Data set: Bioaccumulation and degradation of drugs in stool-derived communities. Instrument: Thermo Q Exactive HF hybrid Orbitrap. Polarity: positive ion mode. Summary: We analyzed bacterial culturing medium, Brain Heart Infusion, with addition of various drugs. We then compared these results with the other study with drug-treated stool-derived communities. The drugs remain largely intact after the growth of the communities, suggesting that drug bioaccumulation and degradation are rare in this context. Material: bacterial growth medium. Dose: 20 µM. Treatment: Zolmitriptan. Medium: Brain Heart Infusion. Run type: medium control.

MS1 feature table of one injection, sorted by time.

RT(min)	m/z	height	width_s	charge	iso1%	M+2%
3.01	294.1481	1.2e6	3	-	-	-
3.01	230.1681	8.3e5	3	-	-	-
3.01	429.2460	6.6e5	3	-	-	-
3.01	226.0822	6.1e5	3	-	-	-
3.01	322.1547	5.6e5	2	-	-	-
3.01	445.3133	5.4e5	4	-	-	-
3.01	311.6871	4.3e5	2	-	-	-
3.01	211.6418	3.9e5	3	-	-	-
3.01	459.3292	3.9e5	3	-	-	-
3.01	436.7288	3.6e5	2	-	-	-
3.01	414.7180	3.5e5	3	-	-	-
3.01	342.1408	3.4e5	3	-	-	-
3.01	327.2207	3.3e5	3	-	-	-
3.02	270.1198	3.0e6	3	1	13	-
3.02	90.0553	2.8e6	5	-	-	-
3.02	361.1831	1.7e6	3	-	-	-
3.02	649.8197	1.6e6	3	2	77	-
3.02	467.7411	1.4e6	2	2	41	-
3.02	277.1507	1.2e6	2	-	-	-
3.02	163.1078	1.0e6	3	-	-	-
3.02	523.7530	9.4e5	3	2	58	-
3.02	244.1717	7.0e5	3	-	-	-
3.02	349.2078	6.8e5	2	-	-	-
3.02	409.7350	6.7e5	3	2	37	-
3.02	279.6772	6.1e5	3	-	-	-
3.02	374.2148	5.9e5	5	-	-	-
3.02	315.6878	5.6e5	2	-	-	-
3.02	405.2103	5.4e5	3	-	-	-
3.02	287.2443	5.3e5	3	-	-	-
3.02	323.2002	5.2e5	2	-	-	-
3.02	448.2394	4.3e5	3	-	-	-
3.02	525.3151	4.2e5	3	-	-	-
3.02	459.2562	4.0e5	3	-	-	-
3.02	356.1933	3.8e5	3	-	-	-
3.02	256.6448	3.6e5	3	-	-	-
3.02	377.1305	3.9e6	3	1	16	-
3.02	338.5129	1.5e6	3	3	59	-
3.02	215.6480	1.1e6	3	-	-	-
3.02	346.2085	1.1e6	5	-	-	-
3.02	377.2033	8.3e5	3	-	-	-
3.02	244.1240	7.4e5	2	-	-	-
3.02	473.3449	7.3e5	3	-	-	-
3.02	654.3580	6.9e5	3	-	-	-
3.02	237.1758	6.4e5	3	-	-	-
3.02	363.1991	5.8e5	2	-	-	-
3.02	803.3793	4.7e5	2	-	-	-
3.02	287.6727	4.5e5	2	-	-	-
3.02	418.2042	4.3e5	4	-	-	-
3.02	294.6893	4.2e5	2	-	-	-
3.02	287.6808	4.0e5	3	-	-	-
3.02	408.2090	3.8e5	5	-	-	-
3.03	591.2939	4.2e6	2	2	60	-
3.03	387.7125	2.4e6	3	2	45	-
3.03	199.1316	2.1e6	2	2	13	-
3.03	201.6448	1.5e6	3	2	19	-
3.03	205.1184	1.5e6	3	-	-	-
3.03	404.2271	1.5e6	2	2	33	-
3.03	271.1039	1.2e6	3	-	-	-
3.03	376.2192	1.2e6	4	-	-	-
3.03	551.2313	1.1e6	3	1	24	-
3.03	332.1929	1.1e6	3	-	-	-
3.03	526.7732	9.9e5	3	2	61	-
3.03	414.2166	8.7e5	3	-	-	-
3.03	273.1735	8.3e5	3	-	-	-
3.03	360.1987	7.9e5	4	-	-	-
3.03	618.3096	6.9e5	3	-	-	-
3.03	489.1146	6.4e5	2	-	-	-
3.03	292.1634	6.0e5	2	-	-	-
3.03	233.1246	5.7e5	5	-	-	-
3.03	287.1773	5.2e5	3	-	-	-
3.03	307.2053	5.2e5	2	-	-	-
3.03	542.7731	3.8e5	2	-	-	-
3.03	245.1736	3.6e5	2	-	-	-
3.03	369.7346	3.5e5	2	-	-	-
3.03	411.2464	3.5e5	2	-	-	-
3.03	373.6818	3.4e5	4	-	-	-
3.03	390.2103	3.4e5	3	-	-	-
3.04	290.1459	3.7e6	2	-	-	-
3.04	289.1619	3.6e6	2	1	12	25
3.04	518.2651	2.0e6	3	2	62	-
3.04	335.1926	1.5e6	2	-	-	-
3.04	325.1475	1.5e6	2	2	32	-
3.04	374.2763	1.2e6	3	1	18	-
3.04	213.2074	1.2e6	4	-	-	-
3.04	187.6417	1.1e6	3	2	17	-
3.04	402.2824	7.0e5	3	-	-	-
3.04	366.2116	6.7e5	2	-	-	-
3.04	391.1939	6.3e5	3	-	-	-
3.04	272.6820	6.2e5	3	-	-	-
3.04	383.2402	6.2e5	4	1	29	-
3.04	238.1551	5.2e5	2	-	-	-
3.04	309.6946	4.5e5	3	-	-	-
3.04	298.6852	4.2e5	2	-	-	-
3.04	404.2139	3.8e6	3	-	-	-
3.04	517.3347	2.9e6	3	1	27	-
3.04	363.1874	1.3e6	3	1	17	-
3.04	295.1502	1.2e6	4	-	-	-
3.04	237.1635	9.8e5	4	-	-	-
3.04	252.1628	9.4e5	3	-	-	-
3.04	432.2203	7.7e5	3	-	-	-
3.04	319.1726	5.5e5	3	-	-	-
3.04	258.6788	5.4e5	3	-	-	-
3.04	623.2153	5.3e5	2	-	-	-
3.04	410.2134	4.4e5	4	-	-	-
3.04	433.2400	3.9e5	2	-	-	-
3.04	294.6765	3.4e5	5	-	-	-
3.05	146.1652	2.3e6	3	-	-	-
3.05	362.2034	1.9e6	3	-	-	-
3.05	266.1660	1.4e6	3	2	25	-
3.05	380.2029	1.0e6	4	1	21	-
3.05	173.1341	1.0e6	3	-	-	-
3.05	391.1819	7.0e5	2	-	-	-
3.05	252.1692	5.7e5	4	-	-	-
3.05	419.2131	4.8e5	3	-	-	-
3.05	476.7107	4.4e5	2	2	50	-
3.05	251.6700	4.4e5	5	-	-	-
3.05	389.2145	4.2e5	3	-	-	-
3.05	388.7124	3.6e5	4	-	-	-
3.06	349.1719	2.2e6	2	1	14	-
3.06	390.1984	1.6e6	2	-	-	-
3.06	238.1656	7.6e5	3	-	-	-
3.06	377.1667	6.5e5	2	-	-	-
3.06	551.1947	6.0e5	2	-	-	-
3.06	518.2466	5.7e5	2	1	33	-
3.06	401.8953	5.2e5	3	3	69	-
3.06	265.6743	5.1e5	5	-	-	-
3.06	401.2632	4.0e5	3	2	64	-
3.06	491.7882	2.1e6	2	2	48	-
3.06	259.6273	1.4e6	3	2	27	-
3.06	328.1943	7.7e5	3	3	60	-
3.06	200.6370	7.1e5	2	-	-	-
3.06	587.3100	4.5e5	3	1	47	-
3.06	587.8038	4.4e5	2	2	49	-
3.06	308.1586	3.6e5	3	-	-	-
3.06	243.1508	3.5e5	3	-	-	-
3.06	301.6848	3.5e5	5	-	-	-
3.06	515.2629	3.4e5	4	2	73	-
3.07	420.7143	6.6e5	3	2	42	-
3.07	300.1975	5.7e5	3	-	-	-
3.07	484.7805	4.9e5	2	2	54	-
3.07	373.1776	4.6e5	2	-	-	-
3.07	237.1576	3.6e5	3	-	-	-
3.08	151.0353	1.1e6	4	1	13	12
3.08	142.5896	7.1e5	3	-	-	-
3.08	156.5926	4.5e5	3	-	-	-
3.09	187.6292	7.9e5	3	-	-	-
3.09	380.2170	7.8e5	3	2	48	-
3.09	352.1175	9.2e5	2	1	15	-
3.09	261.0371	5.3e5	2	-	-	-
3.09	201.6323	5.0e5	3	-	-	-
3.09	173.6261	4.8e5	3	-	-	-
3.10	166.1137	1.5e6	3	2	14	-
3.10	152.1106	8.2e5	3	2	16	-
3.10	346.2451	6.3e5	3	1	18	-
3.10	202.6346	4.1e5	3	-	-	-
3.10	216.6319	3.7e5	3	-	-	-
3.10	374.2513	3.6e5	4	-	-	-
3.10	143.5974	3.3e5	3	-	-	-
3.11	275.2080	3.9e6	3	1	12	-
3.11	303.2140	2.6e6	3	1	12	-
3.11	312.1779	5.5e5	6	1	11	-
3.11	376.2556	4.1e5	3	-	-	-
3.11	477.7725	3.9e5	3	2	38	-
3.12	266.6582	1.4e6	3	2	21	-
3.12	412.2306	5.0e5	3	-	-	-
3.12	362.2400	4.6e5	3	-	-	-
3.12	216.1399	3.6e5	4	-	-	-
3.12	332.2294	3.3e5	3	-	-	-
3.12	532.3090	5.7e5	3	-	-	-
3.13	118.0653	1.5e6	3	-	-	-
3.13	357.6935	8.3e5	4	2	40	-
3.14	380.2350	7.2e5	3	2	47	-
3.15	322.1748	4.7e5	6	-	-	-
3.16	426.2228	1.9e6	3	2	39	-
3.16	118.0653	1.7e6	2	-	-	-
3.16	284.4843	6.3e5	3	3	40	-
3.16	146.1652	4.4e6	3	-	-	-
3.17	390.7042	2.1e6	4	2	42	-
3.17	260.8052	5.6e5	4	3	39	-
3.19	182.9852	3.0e6	41	-	-	-
3.22	90.0553	3.7e6	5	-	-	-
3.22	72.0812	2.1e6	14	-	-	-
3.22	308.2179	3.7e5	11	-	-	-
3.23	107.0705	8.4e5	19	-	-	-
3.26	90.0553	4.0e6	3	-	-	-
3.27	118.0653	2.2e6	10	-	-	-
3.27	203.2230	4.7e5	9	1	16	-
3.28	167.0128	7.8e5	16	-	-	-
3.28	159.9692	5.2e5	32	-	-	-
3.28	129.1387	4.5e5	14	-	-	-
3.29	86.0968	4.7e6	7	-	-	-
3.30	102.0552	5.8e5	36	-	-	-
3.30	90.0553	3.6e6	4	-	-	-
3.32	125.9864	1.0e6	15	-	-	-
3.35	90.0917	3.5e5	29	-	-	-
3.37	114.0915	1.3e6	17	-	-	-
3.37	113.9639	4.7e5	32	-	-	-
3.37	141.9586	1.5e6	33	-	-	-
3.37	81.0174	1.1e6	16	-	-	-
3.37	95.0495	6.0e5	22	-	-	-
